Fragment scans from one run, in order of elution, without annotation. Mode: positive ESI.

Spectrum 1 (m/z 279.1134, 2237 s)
Mass	Rel. Int.
123.088	14
149.074	51
159.151	43
167.093	18
187.112	122
193.047	99
197.205	38
199.222	21
205.014	296
213.267	36
215.151	600
221.103	35
223.058	999
224.019	11
225.116	63
239.167	12
261.208	45

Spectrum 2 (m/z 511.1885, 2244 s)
Mass	Rel. Int.
175.015	12
223.052	373
224.055	306
225.057	82
241.062	36
242.065	38
243.068	8
268.116	8
279.114	95
280.117	136
281.120	52
297.124	34
298.128	41
299.130	22
397.059	29
398.063	72
399.064	30
453.122	97
454.125	528
455.128	341
511.190	999

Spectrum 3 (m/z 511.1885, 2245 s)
Mass	Rel. Int.
223.032	117
224.011	100
225.039	25
241.070	13
279.126	47
280.127	74
281.118	22
298.133	16
397.148	16
398.147	49
399.118	23
453.246	187
454.211	999
455.186	532

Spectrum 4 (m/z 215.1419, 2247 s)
Mass	Rel. Int.
57.070	139
81.054	14
117.068	11
121.013	12
123.116	24
157.039	49
159.115	999
160.130	25
161.075	23
173.060	44
187.159	83
187.907	11
197.149	190
198.219	14

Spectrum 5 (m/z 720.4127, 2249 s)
Mass	Rel. Int.
184.050	160
357.309	20
364.313	37
579.543	33
605.598	11
621.332	999
622.251	16
659.327	15
702.583	61
703.574	15

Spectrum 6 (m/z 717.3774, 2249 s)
Mass	Rel. Int.
97.075	115
107.087	55
110.904	55
120.966	85
133.849	63
163.110	109
175.917	61
184.073	999
204.966	61
204.977	53
208.227	55
217.159	142
219.174	569
251.000	60
285.242	204
313.273	156
402.089	72
405.201	217
424.212	70
428.022	72
433.235	252
442.968	63
462.859	64
545.551	78
592.727	73
595.240	60

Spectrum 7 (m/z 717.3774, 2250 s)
Mass	Rel. Int.
184.009	549
217.196	76
227.128	81
285.283	287
313.375	128
341.264	131
405.244	511
415.260	84
420.283	76
433.319	999
446.447	227
451.024	111
474.438	138
476.315	137
482.225	174
499.350	75
576.657	93
601.675	86
605.735	85
617.608	125
619.625	87
622.437	83
625.306	72
632.294	235
643.759	83
655.537	78
657.439	241
659.471	303
661.340	163
669.331	151
673.420	157
674.640	186
681.682	129
699.023	426
699.793	847
700.628	231

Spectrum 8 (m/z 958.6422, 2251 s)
Mass	Rel. Int.
113.127	26
113.867	27
160.901	24
201.205	27
215.143	72
223.051	144
271.205	137
279.114	251
293.227	27
335.176	203
338.338	44
432.221	24
433.152	58
435.298	29
453.122	225
509.185	900
565.246	185
621.309	999
730.599	25
800.256	30

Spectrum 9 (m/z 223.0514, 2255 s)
Mass	Rel. Int.
122.950	52
141.074	29
143.136	128
149.131	83
154.146	10
157.065	76
159.074	587
163.091	12
165.205	26
166.095	15
169.029	48
171.039	20
177.121	61
179.059	42
181.164	12
183.005	41
187.078	24
193.019	19
195.035	40
205.067	999
207.099	59

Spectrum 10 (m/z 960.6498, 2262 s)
Mass	Rel. Int.
340.367	23
509.164	12
510.261	17
565.368	14
566.314	28
567.269	12
621.368	416
622.371	999
623.362	902

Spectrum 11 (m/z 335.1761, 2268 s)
Mass	Rel. Int.
159.075	22
177.132	22
181.228	19
191.206	32
192.988	14
197.166	45
205.082	51
213.221	51
215.252	85
223.097	199
233.231	16
243.187	532
243.974	10
251.083	22
253.245	36
261.209	17
271.239	433
277.298	37
279.121	999
281.137	83
291.091	12
299.368	11
305.230	50
318.334	17

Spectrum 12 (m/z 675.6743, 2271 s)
Mass	Rel. Int.
125.949	35
128.954	56
146.075	35
184.073	999
185.077	252
186.078	113
221.216	38
280.082	36
338.338	66
398.080	35
530.879	34

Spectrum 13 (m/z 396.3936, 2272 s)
Mass	Rel. Int.
95.084	18
108.088	13
128.953	64
129.010	23
131.085	30
141.008	21
141.070	38
142.078	21
143.086	55
147.020	83
159.080	161
175.015	83
177.046	20
179.027	24
187.029	32
193.040	21
195.056	80
203.213	16
204.251	15
205.041	100
211.052	45
223.052	999
239.046	60
241.062	232
284.332	24
286.829	15
303.016	31
309.675	17
378.372	17
386.457	16

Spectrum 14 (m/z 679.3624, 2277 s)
Mass	Rel. Int.
184.037	114
185.159	105
265.102	117
313.371	217
325.318	150
341.335	106
382.229	183
383.452	164
389.385	146
403.447	345
495.578	139
505.505	99
521.349	254
536.512	147
539.374	117
549.356	137
551.366	211
559.422	155
573.775	160
577.868	108
595.017	180
604.570	148
616.270	90
619.510	679
620.510	139
621.226	202
622.920	181
623.536	275
635.598	139
637.075	174
644.519	198
652.590	157
654.270	91
660.657	362
661.670	999
662.581	997

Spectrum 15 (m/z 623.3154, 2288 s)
Mass	Rel. Int.
133.101	28
147.117	323
148.120	133
159.081	42
160.084	29
161.132	33
184.073	50
189.164	54
190.166	36
215.143	60
216.146	48
223.052	94
224.055	63
239.047	65
240.049	39
244.997	307
246.000	68
271.206	52
272.209	69
273.212	48
279.115	42
280.118	58
295.109	45
296.112	46
321.029	133
322.031	88
377.091	178
378.095	151
379.092	31
433.154	650
434.157	999
435.160	218
454.124	36
455.129	35
511.191	33
623.317	524

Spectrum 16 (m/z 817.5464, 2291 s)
Mass	Rel. Int.
120.966	50
121.943	10
135.872	14
137.838	13
163.112	225
171.839	11
180.135	12
184.073	108
203.143	19
219.174	999
235.243	12
283.018	19
288.975	14
293.336	13
323.718	13
337.276	25
339.289	45
359.257	22
361.271	22
381.239	39
383.254	20
431.218	22
457.234	19
459.247	34
479.216	32
481.232	49
544.095	15
602.730	13
631.082	12
645.415	13
710.750	13

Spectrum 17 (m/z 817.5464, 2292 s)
Mass	Rel. Int.
203.250	11
219.159	158
431.227	17
457.340	38
459.332	41
470.298	12
479.379	62
481.294	52
575.149	40
576.296	965
577.165	15
629.833	11
631.069	34
632.364	999
633.570	12
634.243	10
688.352	207
785.713	13
799.744	25

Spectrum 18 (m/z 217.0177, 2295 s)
Mass	Rel. Int.
83.002	41
114.016	287
133.109	48
140.045	52
155.049	684
157.064	999
158.016	147
173.063	919
175.175	243
199.156	788
200.160	169

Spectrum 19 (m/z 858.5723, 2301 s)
Mass	Rel. Int.
184.067	213
370.295	117
372.150	112
442.325	168
498.365	159
502.484	113
516.606	454
534.696	531
561.209	122
566.318	68
571.614	71
576.391	102
579.466	285
597.814	86
606.010	306
659.739	364
665.603	120
673.736	986
718.247	70
729.622	106
739.604	187
746.619	106
757.702	91
760.789	117
770.630	194
771.736	999
772.550	249
773.395	446
782.538	85
797.207	272
799.824	194
800.810	324
802.716	128
817.874	187
829.217	178
840.584	433

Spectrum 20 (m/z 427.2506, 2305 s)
Mass	Rel. Int.
101.059	32
111.043	38
120.099	18
126.978	19
128.953	32
164.985	309
179.001	749
180.980	432
192.979	59
194.996	999
196.975	339
197.011	374
198.991	139
210.990	538
212.970	30
213.006	187
214.986	121
219.032	28
229.001	235
245.048	25
247.063	609
261.078	106
263.058	502
265.074	426
277.073	49
279.053	129
279.089	100
281.069	138
295.084	31
297.064	45
345.172	44
346.681	18
347.151	26
363.051	20
424.766	19
427.251	680

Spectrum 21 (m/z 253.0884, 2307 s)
Mass	Rel. Int.
95.085	192
108.926	567
116.968	609
132.962	217
150.956	201
161.933	148
168.984	999
177.129	152
178.161	200
180.838	150
193.001	311
195.036	169
196.169	605
203.804	138
211.014	116
211.030	124
235.168	252
236.202	219

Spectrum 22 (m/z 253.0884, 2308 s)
Mass	Rel. Int.
69.011	15
83.105	84
87.073	35
108.976	133
112.105	46
123.023	41
124.024	15
129.024	21
135.051	32
137.051	61
150.048	39
150.927	17
155.086	29
161.145	10
168.096	42
169.014	42
175.084	56
178.109	20
188.088	21
189.186	90
193.108	470
194.180	22
195.107	327
197.152	64
207.101	230
210.209	144
211.110	823
211.965	13
217.113	159
218.268	48
235.167	999
236.238	123
239.175	34

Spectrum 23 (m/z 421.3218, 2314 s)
Mass	Rel. Int.
71.047	77
72.076	127
85.078	302
86.026	227
123.123	62
127.045	953
128.054	697
129.147	110
141.127	43
149.990	55
151.056	54
154.926	49
175.122	49
261.019	42
262.240	96
263.119	79
275.186	437
276.125	944
277.185	999
281.319	86
289.321	52
291.151	76
293.272	103
294.199	314
295.144	430
305.256	51
309.334	116
337.105	63
361.204	169
363.251	46
375.345	76
376.377	320
377.344	94
385.414	161
403.480	954
404.403	168

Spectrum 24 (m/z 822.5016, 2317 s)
Mass	Rel. Int.
184.135	26
322.314	15
342.401	25
386.206	456
459.422	10
485.373	18
518.614	46
524.391	12
529.269	11
540.328	32
548.297	37
600.435	11
603.808	116
604.478	999
605.439	52
623.902	15
629.148	18
635.859	21
637.594	100
638.620	14
639.604	63
681.784	32
684.311	13
693.926	19
721.817	14
729.509	34
735.679	20
737.669	11
763.653	111
764.625	31
791.796	14
792.758	17
796.245	17
803.840	19
804.736	276
805.717	24

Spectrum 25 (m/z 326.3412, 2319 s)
Mass	Rel. Int.
114.062	34
116.140	53
123.068	33
129.061	32
135.140	81
161.137	44
167.121	49
174.962	201
177.088	144
183.164	83
199.174	38
205.766	47
213.109	81
220.141	50
221.229	132
223.094	41
226.177	301
234.027	44
242.048	144
251.001	999
252.293	115
263.080	44
266.145	308
270.035	72
273.259	131
282.928	41
284.337	82
285.100	47
288.085	78
290.307	194
291.165	46
291.991	78
296.271	48
308.219	884
309.204	739
318.087	40

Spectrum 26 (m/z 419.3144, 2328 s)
Mass	Rel. Int.
71.017	95
85.017	238
99.112	16
113.023	59
126.994	790
141.103	62
148.956	118
167.001	13
261.066	90
272.804	11
274.054	53
275.111	999
279.141	17
289.070	97
293.136	448
307.188	21
401.437	30

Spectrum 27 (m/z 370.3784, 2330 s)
Mass	Rel. Int.
95.085	34
106.086	29
109.101	24
116.968	120
128.954	43
167.216	17
179.102	15
192.898	21
195.036	999
201.967	15
206.938	22
206.976	18
210.203	18
238.973	19
268.949	63
283.293	16
300.322	25
310.996	101
314.315	34
317.290	18
329.007	87
352.357	506
353.044	57

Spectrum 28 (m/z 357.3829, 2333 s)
Mass	Rel. Int.
108.882	31
135.024	14
144.861	35
151.155	25
169.071	42
173.047	29
177.149	108
195.118	103
196.962	94
198.816	131
205.252	19
207.969	55
209.185	62
214.879	69
225.094	16
245.057	32
255.150	46
259.267	29
267.117	61
269.185	24
271.282	53
275.198	73
279.195	83
283.212	77
285.157	17
298.142	43
301.258	82
309.145	52
312.353	999
315.003	67
329.377	57
338.824	271
340.369	951
341.193	33
349.038	41

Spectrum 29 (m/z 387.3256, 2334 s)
Mass	Rel. Int.
93.112	11
122.980	16
137.163	19
144.956	18
151.817	12
157.008	18
167.993	13
169.152	27
173.052	139
183.005	15
195.080	15
201.163	805
202.089	36
203.145	21
215.209	12
217.000	24
219.175	45
223.217	21
228.173	22
231.152	28
243.075	32
255.055	41
279.921	18
295.224	26
302.198	33
317.323	12
326.402	18
327.176	47
329.155	13
331.069	96
341.411	19
345.225	18
351.394	29
359.686	13
369.296	999
370.238	97

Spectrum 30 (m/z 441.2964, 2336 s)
Mass	Rel. Int.
121.939	25
129.031	42
135.118	20
142.988	19
147.048	16
171.017	119
209.056	21
215.175	21
217.035	16
251.203	31
261.179	22
267.134	17
269.254	49
291.297	35
296.165	40
315.224	999
316.205	77
325.162	22
329.184	67
339.298	27
353.262	26
355.989	50
359.217	16
367.259	69
369.225	25
381.305	172
382.462	37
383.381	111
385.226	31
387.196	18
396.344	28
399.234	35
405.320	81
409.480	46
423.370	448
424.284	120

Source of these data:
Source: Homo sapiens
Acquired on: LTQ Orbitrap Velos
Material: Calu-3 2B4 cells
Time: 3 hours
Method: lipidomics, positive mode
Treatment: MERS-CoV delta35 mutant infection
Title: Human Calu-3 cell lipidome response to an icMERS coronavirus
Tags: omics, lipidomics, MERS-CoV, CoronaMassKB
